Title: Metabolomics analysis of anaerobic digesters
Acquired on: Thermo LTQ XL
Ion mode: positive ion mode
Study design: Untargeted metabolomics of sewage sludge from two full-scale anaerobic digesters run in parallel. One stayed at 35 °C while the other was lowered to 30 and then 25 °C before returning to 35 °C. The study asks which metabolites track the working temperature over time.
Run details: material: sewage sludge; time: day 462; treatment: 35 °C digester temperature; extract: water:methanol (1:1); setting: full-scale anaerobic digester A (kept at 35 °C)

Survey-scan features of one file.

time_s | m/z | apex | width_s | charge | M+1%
610 | 546.399 | 2.4e4 | 13 | - | -
610 | 118.084 | 1.3e4 | 4 | - | -
610 | 320.122 | 1.2e4 | 9 | - | -
610 | 306.264 | 1.2e4 | 4 | - | -
610 | 378.321 | 1.0e4 | 6 | - | -
611 | 189.123 | 4.5e4 | 14 | - | -
611 | 150.094 | 1.4e4 | 21 | - | -
612 | 222.112 | 1.1e4 | 13 | - | -
612 | 286.094 | 1.1e4 | 13 | - | -
613 | 458.347 | 2.8e4 | 25 | 1 | 37
613 | 229.154 | 2.3e4 | 11 | - | -
613 | 286.127 | 2.1e4 | 37 | - | -
613 | 246.145 | 1.3e4 | 19 | - | -
613 | 286.096 | 1.3e4 | 13 | - | -
614 | 303.077 | 1.0e5 | 18 | - | -
614 | 198.185 | 2.0e4 | 46 | - | -
614 | 201.026 | 1.7e4 | 6 | - | -
614 | 146.099 | 1.3e4 | 12 | - | -
614 | 146.095 | 1.3e4 | 15 | - | -
614 | 301.052 | 8.6e3 | 10 | - | -
615 | 570.163 | 4.7e4 | 18 | - | -
615 | 382.041 | 1.8e4 | 27 | - | -
615 | 260.160 | 1.1e4 | 12 | - | -
616 | 79.989 | 4.2e5 | 6 | - | -
616 | 341.023 | 3.7e5 | 30 | 1 | 10
616 | 164.118 | 1.7e4 | 14 | - | -
616 | 164.140 | 1.5e4 | 17 | - | -
616 | 104.107 | 1.4e4 | 23 | - | -
616 | 164.080 | 1.4e4 | 20 | - | -
617 | 74.096 | 7.3e4 | 21 | - | -
617 | 101.071 | 5.0e4 | 18 | - | -
618 | 193.142 | 1.2e4 | 5 | - | -
618 | 286.254 | 9.5e3 | 12 | - | -
618 | 224.128 | 9.5e3 | 9 | - | -
618 | 290.171 | 9.0e3 | 9 | - | -
619 | 60.044 | 4.1e5 | 13 | - | -
619 | 277.052 | 4.0e4 | 15 | - | -
619 | 178.125 | 2.9e4 | 17 | - | -
619 | 479.275 | 2.1e4 | 10 | - | -
619 | 170.128 | 3.5e4 | 13 | - | -
619 | 364.091 | 1.8e4 | 31 | - | -
619 | 435.250 | 1.1e4 | 17 | - | -
620 | 165.109 | 2.8e5 | 13 | 1 | 5
620 | 449.216 | 1.1e5 | 9 | - | -
620 | 263.178 | 6.6e4 | 9 | - | -
620 | 330.151 | 1.9e4 | 15 | - | -
620 | 59.061 | 1.5e4 | 10 | - | -
621 | 181.028 | 6.9e4 | 14 | - | -
621 | 116.070 | 5.2e4 | 8 | - | -
621 | 199.038 | 2.2e4 | 12 | - | -
621 | 81.987 | 2.2e4 | 13 | - | -
621 | 343.018 | 2.0e4 | 18 | - | -
621 | 571.220 | 1.6e4 | 14 | - | -
621 | 391.284 | 1.3e4 | 10 | - | -
621 | 266.157 | 1.1e4 | 13 | - | -
621 | 331.171 | 8.3e3 | 8 | - | -
622 | 123.091 | 1.9e5 | 15 | 1 | 5
622 | 140.001 | 9.0e4 | 12 | - | -
622 | 164.113 | 6.4e4 | 9 | 1 | 21
622 | 281.189 | 4.2e4 | 9 | - | -
622 | 164.116 | 3.3e4 | 10 | - | -
622 | 218.033 | 2.1e4 | 12 | - | -
622 | 164.119 | 1.8e4 | 14 | - | -
622 | 164.171 | 1.7e4 | 18 | - | -
622 | 164.049 | 1.7e4 | 19 | - | -
622 | 164.124 | 1.4e4 | 4 | - | -
622 | 268.083 | 1.4e4 | 10 | - | -
622 | 270.093 | 1.3e4 | 6 | - | -
622 | 553.207 | 1.2e4 | 16 | - | -
622 | 256.973 | 8.6e3 | 4 | - | -
622 | 384.081 | 7.6e3 | 6 | - | -
623 | 165.113 | 4.0e5 | 16 | 1 | 3
623 | 166.106 | 1.8e5 | 17 | 1 | 5
623 | 130.158 | 6.2e4 | 16 | - | -
623 | 219.017 | 4.8e4 | 15 | - | -
623 | 226.122 | 2.4e4 | 10 | - | -
623 | 274.274 | 2.3e4 | 23 | - | -
623 | 196.952 | 2.0e4 | 10 | - | -
623 | 378.980 | 1.7e4 | 5 | - | -
623 | 164.121 | 1.6e4 | 9 | - | -
623 | 523.302 | 1.6e4 | 12 | - | -
623 | 158.012 | 1.5e4 | 13 | - | -
623 | 164.099 | 1.5e4 | 19 | - | -
623 | 451.212 | 1.1e4 | 4 | - | -
623 | 138.938 | 9.2e3 | 6 | - | -
624 | 176.139 | 1.9e5 | 10 | 1 | 8
624 | 158.996 | 4.0e4 | 13 | - | -
624 | 246.206 | 3.7e4 | 19 | - | -
624 | 609.175 | 3.3e4 | 8 | - | -
624 | 212.086 | 2.4e4 | 13 | - | -
624 | 242.087 | 2.3e4 | 8 | - | -
624 | 289.114 | 1.8e4 | 4 | - | -
624 | 77.071 | 1.0e4 | 9 | - | -
625 | 104.992 | 1.8e5 | 5 | - | -
625 | 136.940 | 5.9e4 | 10 | - | -
625 | 260.044 | 1.9e4 | 6 | - | -
625 | 214.083 | 1.1e4 | 5 | - | -
625 | 567.327 | 1.0e4 | 14 | - | -
626 | 192.141 | 6.0e4 | 17 | - | -
626 | 363.005 | 4.4e4 | 6 | - | -
626 | 59.061 | 1.9e4 | 14 | - | -
626 | 297.158 | 1.8e4 | 4 | - | -
626 | 158.985 | 7.9e3 | 4 | - | -
627 | 180.978 | 7.6e4 | 8 | - | -
627 | 419.276 | 2.4e4 | 8 | - | -
627 | 507.328 | 2.3e4 | 8 | - | -
627 | 450.648 | 2.2e4 | 5 | - | -
627 | 204.141 | 1.8e4 | 9 | - | -
627 | 277.061 | 1.6e5 | 5 | - | -
627 | 593.201 | 1.2e5 | 4 | 1 | 20
627 | 240.999 | 3.2e4 | 4 | - | -
628 | 140.068 | 2.2e5 | 4 | - | -
628 | 347.031 | 1.9e5 | 8 | - | -
628 | 568.175 | 4.8e4 | 4 | - | -
628 | 156.042 | 3.4e4 | 4 | - | -
628 | 563.147 | 1.8e4 | 5 | - | -
629 | 369.014 | 5.9e4 | 18 | - | -
629 | 239.117 | 2.6e4 | 4 | - | -
629 | 81.988 | 2.3e4 | 11 | - | -
629 | 349.027 | 1.6e4 | 10 | - | -
630 | 239.111 | 8.1e4 | 10 | - | -
630 | 239.100 | 8.0e4 | 10 | - | -
630 | 299.043 | 7.2e4 | 10 | - | -
630 | 239.113 | 5.4e4 | 10 | - | -
630 | 122.964 | 2.0e4 | 11 | - | -
630 | 451.016 | 1.8e4 | 4 | - | -
630 | 239.213 | 1.3e4 | 6 | - | -
632 | 104.976 | 2.9e4 | 8 | - | -
632 | 261.101 | 1.7e4 | 4 | - | -
632 | 414.076 | 1.6e4 | 4 | - | -
632 | 348.034 | 1.4e4 | 7 | - | -
632 | 269.099 | 1.3e4 | 11 | - | -
633 | 477.204 | 4.4e4 | 6 | - | -
633 | 521.167 | 3.7e4 | 9 | - | -
633 | 625.153 | 1.8e4 | 10 | - | -
633 | 90.976 | 1.3e4 | 8 | - | -
634 | 105.995 | 4.1e5 | 5 | - | -
634 | 241.102 | 1.9e5 | 11 | - | -
634 | 239.102 | 7.1e4 | 7 | - | -
634 | 499.186 | 6.2e4 | 6 | - | -
634 | 104.982 | 3.7e4 | 21 | - | -
634 | 543.150 | 3.1e4 | 10 | - | -
634 | 447.076 | 3.0e5 | 10 | 1 | 18
634 | 186.991 | 1.6e5 | 10 | - | -
634 | 611.081 | 8.6e4 | 11 | - | -
634 | 693.087 | 4.3e4 | 15 | - | -
634 | 241.110 | 3.0e4 | 11 | - | -
634 | 246.950 | 2.9e4 | 4 | - | -
634 | 381.046 | 2.2e4 | 8 | - | -
634 | 262.085 | 2.2e4 | 11 | - | -
634 | 298.025 | 1.7e4 | 5 | - | -
635 | 104.987 | 8.8e4 | 5 | - | -
635 | 268.990 | 7.5e4 | 21 | - | -
635 | 186.981 | 3.7e4 | 14 | - | -
635 | 104.982 | 3.6e4 | 10 | - | -
635 | 106.971 | 1.5e4 | 9 | - | -
636 | 529.078 | 1.2e5 | 14 | - | -
636 | 186.921 | 2.7e4 | 8 | - | -
636 | 134.019 | 2.2e4 | 7 | - | -
637 | 269.004 | 1.3e5 | 30 | - | -
637 | 80.948 | 9.5e4 | 12 | - | -
637 | 268.982 | 3.5e4 | 26 | - | -
637 | 285.074 | 1.5e4 | 10 | - | -
638 | 106.996 | 7.3e4 | 25 | - | -
638 | 269.011 | 4.9e4 | 17 | - | -
638 | 64.030 | 3.2e4 | 25 | - | -
638 | 451.017 | 2.0e4 | 16 | - | -
638 | 106.045 | 1.7e4 | 10 | - | -
639 | 104.989 | 1.5e5 | 13 | - | -
639 | 104.977 | 5.5e4 | 7 | - | -
639 | 64.001 | 3.4e4 | 43 | - | -
639 | 330.060 | 2.5e4 | 23 | - | -
641 | 597.009 | 2.7e5 | 24 | 1 | 17
641 | 61.310 | 2.7e4 | 48 | - | -
641 | 680.018 | 2.5e4 | 16 | - | -
641 | 508.990 | 2.4e4 | 52 | - | -
641 | 104.743 | 1.5e4 | 16 | - | -
641 | 326.957 | 4.0e4 | 18 | - | -
641 | 66.149 | 2.4e4 | 42 | - | -
641 | 105.242 | 1.6e4 | 14 | - | -
642 | 104.976 | 1.1e5 | 8 | - | -
642 | 516.010 | 8.3e4 | 18 | - | -
642 | 65.012 | 3.4e4 | 23 | - | -
642 | 254.983 | 2.2e4 | 18 | - | -
643 | 186.992 | 2.3e5 | 13 | - | -
643 | 268.992 | 1.5e5 | 9 | - | -
643 | 269.006 | 1.1e5 | 28 | - | -
643 | 121.974 | 2.1e4 | 9 | - | -
644 | 186.987 | 8.2e4 | 12 | - | -
644 | 268.984 | 5.2e4 | 11 | - | -
644 | 187.010 | 4.1e4 | 3 | - | -
644 | 268.978 | 3.8e4 | 30 | - | -
644 | 568.177 | 2.0e4 | 12 | - | -
645 | 761.019 | 5.9e4 | 14 | - | -
645 | 186.983 | 4.8e4 | 30 | - | -
645 | 186.921 | 4.1e4 | 28 | - | -
645 | 268.871 | 2.3e4 | 20 | - | -
646 | 679.014 | 1.2e5 | 19 | - | -
646 | 268.935 | 2.4e4 | 18 | - | -
647 | 310.099 | 2.5e4 | 11 | - | -
